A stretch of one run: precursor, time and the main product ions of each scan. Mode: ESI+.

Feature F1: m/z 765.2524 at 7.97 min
{"MZ": [165.0550, 187.0372, 209.0211, 211.0372, 255.0623, 369.1329, 419.1104, 420.1144], "relInt": [11, 9, 25, 7, 13, 5, 100, 14]}

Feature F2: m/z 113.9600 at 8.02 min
{"MZ": [55.9349, 62.0243, 69.0703, 71.0294, 71.9296, 72.0809, 72.9374, 80.0346, 90.0010, 90.9478, 91.0009, 96.0809, 99.0063, 100.0059, 113.9638], "relInt": [10, 6, 4, 100, 4, 4, 35, 24, 14, 20, 17, 18, 6, 5, 5]}

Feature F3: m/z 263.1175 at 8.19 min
{"MZ": [205.0496, 206.0530, 207.0548, 219.0652, 220.0687, 221.0707, 263.1176], "relInt": [35, 100, 21, 17, 70, 15, 19]}

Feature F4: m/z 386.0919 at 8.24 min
{"MZ": [59.0608, 84.9601, 165.0550, 335.0804, 336.0831, 338.0694, 345.0650, 353.0910, 354.0945, 363.0753, 364.0789], "relInt": [20, 4, 12, 64, 5, 5, 37, 100, 5, 71, 6]}

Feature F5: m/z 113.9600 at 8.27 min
{"MZ": [55.9348, 71.0294, 71.9297, 72.9374, 79.0544, 80.0345, 90.0007, 90.9477, 91.0008, 96.0807, 99.0059], "relInt": [10, 100, 4, 33, 5, 18, 9, 16, 14, 11, 8]}

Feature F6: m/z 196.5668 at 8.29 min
{"MZ": [134.0125, 143.0178, 146.0220, 155.1066, 162.0438, 171.0491, 180.0547, 183.0585], "relInt": [34, 54, 6, 4, 28, 100, 11, 4]}

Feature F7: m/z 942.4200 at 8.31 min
{"MZ": [85.0284, 106.0287, 122.0599, 148.0393, 185.1326, 190.0497, 202.0498, 239.1430, 265.1219, 283.1323, 318.1118, 386.1753, 584.2490, 585.2531], "relInt": [5, 10, 5, 37, 9, 4, 30, 9, 15, 9, 6, 4, 100, 19]}

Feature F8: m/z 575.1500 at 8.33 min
{"MZ": [272.0687, 418.0682, 434.0948, 436.0814, 444.0471, 460.0811, 474.0951, 476.1096, 489.0786, 491.1345, 502.0890, 503.0970, 517.1132, 518.1171, 560.1323, 575.1552], "relInt": [1, 4, 2, 1, 4, 2, 5, 4, 1, 6, 13, 4, 34, 10, 2, 100]}

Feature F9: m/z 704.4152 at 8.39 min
{"MZ": [300.2679, 318.2788, 319.2820], "relInt": [17, 100, 12]}

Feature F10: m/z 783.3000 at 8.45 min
{"MZ": [83.0492, 185.1170, 207.0992, 225.0157, 397.1624, 398.1659, 409.1258, 410.1295], "relInt": [16, 5, 9, 10, 49, 7, 100, 11]}

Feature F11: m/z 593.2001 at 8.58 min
{"MZ": [118.0520, 299.0883, 317.0996, 342.3907, 490.1213, 543.0903, 593.1993], "relInt": [1, 24, 32, 2, 2, 3, 100]}

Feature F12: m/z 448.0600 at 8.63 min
{"MZ": [320.0445, 339.9903, 340.9936, 355.0137, 356.0169, 366.9772, 367.9806, 399.0034], "relInt": [8, 100, 11, 48, 6, 61, 7, 12]}

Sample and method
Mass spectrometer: Q-Exactive plus
Material: NIH standard mixture
Dose: concentration level 1
Method: MS1 resolution 17K, TOP8
Run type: standard
Title: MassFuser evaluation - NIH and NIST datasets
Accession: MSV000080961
